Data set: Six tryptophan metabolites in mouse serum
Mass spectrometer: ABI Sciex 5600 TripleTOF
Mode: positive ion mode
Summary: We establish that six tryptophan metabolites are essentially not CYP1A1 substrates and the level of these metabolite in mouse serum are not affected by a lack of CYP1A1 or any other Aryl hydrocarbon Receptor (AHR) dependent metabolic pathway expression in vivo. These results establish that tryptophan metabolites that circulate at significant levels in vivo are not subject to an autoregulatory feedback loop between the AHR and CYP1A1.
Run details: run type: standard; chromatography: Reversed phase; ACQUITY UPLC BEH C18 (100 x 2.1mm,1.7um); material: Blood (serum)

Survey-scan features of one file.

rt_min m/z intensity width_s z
10.69 301.0204 2.9e3 10 -
10.73 319.1616 1.8e3 10 1
11.56 281.0511 1.7e3 7 -
11.84 250.1782 6.8e3 17 1
11.84 228.1959 3.7e3 17 1
11.92 281.0515 5.8e3 10 -
12.12 274.2746 4.7e4 7 1
12.12 223.0641 1.7e4 7 1
12.12 263.0569 3.9e3 7 -
12.16 526.2938 2.6e3 12 1
12.16 230.2479 1.8e3 7 -
12.28 272.2591 1.7e3 14 -
12.32 309.1313 1.8e4 10 1
12.36 353.1580 6.9e3 12 1
12.36 304.1762 1.9e3 10 -
12.36 348.2016 1.7e3 12 -
12.40 397.1842 7.8e3 12 1
12.40 392.2292 2.6e3 12 -
12.40 149.0228 1.4e3 10 -
12.44 441.2100 4.1e3 19 1
12.44 436.2552 2.4e3 26 1
12.47 480.2814 1.5e3 10 -
12.47 223.0642 1.4e3 12 -
12.51 409.1634 7.4e3 7 -
12.51 526.2941 4.7e3 10 -
12.51 387.1809 3.6e3 10 -
12.51 432.2399 3.4e3 7 -
12.79 398.2418 9.8e3 7 -
12.83 437.1941 1.4e4 10 1
12.91 383.3677 3.0e3 67 -
12.91 241.1417 2.7e3 10 -
12.95 350.2549 3.0e3 10 -
12.95 865.5313 1.5e3 21 -
13.03 398.7628 4.3e3 76 -
13.07 780.5523 4.8e4 64 1
13.07 848.5385 2.8e3 38 1
13.11 415.2124 5.5e4 7 1
13.11 437.1945 3.6e4 7 1
13.11 502.2936 4.4e3 40 1
13.11 568.3407 4.0e3 50 -
13.11 500.2769 2.1e3 36 1
13.11 796.5308 1.9e3 26 1
13.11 813.5456 1.4e3 21 -
13.15 772.5430 1.5e3 31 -
13.19 195.1018 3.3e3 10 -
13.19 769.5593 1.9e3 50 -
13.19 408.2512 1.6e3 36 -
13.19 778.0497 1.5e3 29 -
13.23 569.3443 2.1e3 24 -
13.23 794.0600 1.7e3 29 -
13.23 757.1567 1.4e3 12 -
13.27 526.2935 1.5e4 19 1
13.27 520.3405 9.5e3 24 1
13.27 370.3554 8.1e3 157 -
13.27 390.7735 2.4e3 45 -
13.27 542.3214 1.9e3 48 -
13.31 406.7490 1.4e3 97 -
13.35 544.3405 4.2e3 38 -
13.35 798.5344 2.2e3 21 -
13.35 814.5595 1.8e3 38 -
13.35 774.5915 1.7e3 24 -
13.35 503.2968 1.5e3 21 1
13.39 478.2943 2.6e3 36 1
13.39 754.5375 2.0e3 21 -
13.39 408.7478 2.0e3 64 2
13.39 371.3604 1.8e3 178 -
13.39 249.1849 1.7e3 19 -
13.39 791.0533 1.7e3 29 -
13.39 870.5429 1.6e3 17 -
13.39 850.5739 1.6e3 29 -
13.39 339.1643 1.4e3 76 -
13.43 793.5613 4.2e3 33 -
13.43 795.5823 3.1e3 33 -
13.43 816.5677 2.0e3 12 -
13.43 793.0562 1.9e3 40 -
13.43 777.5485 1.8e3 38 -
13.43 866.5218 1.4e3 43 -
13.46 758.5704 3.5e5 64 -
13.46 407.7492 3.1e3 71 -
13.46 399.2640 2.7e3 88 2
13.46 497.3441 1.9e3 24 -
13.46 403.2749 1.6e3 121 -
13.46 545.3438 1.5e3 50 -
13.50 820.5903 4.4e3 21 1
13.50 776.5682 2.6e3 19 -
13.50 782.0619 2.4e3 50 -
13.50 391.2795 2.1e3 86 -
13.50 528.3039 2.0e3 12 -
13.50 786.5297 1.5e3 59 2
13.54 759.5740 3.4e5 26 1
13.54 799.5359 2.7e3 33 2
13.54 337.1675 2.2e3 71 -
13.54 874.5759 2.1e3 19 -
13.54 805.0527 1.9e3 57 1
13.54 752.5561 1.9e3 29 -
13.58 522.3556 3.6e3 64 -
13.58 789.5496 2.9e3 64 -
13.58 828.5476 2.6e3 43 -
13.58 812.0392 2.1e3 33 -
13.58 780.0603 1.6e3 14 -
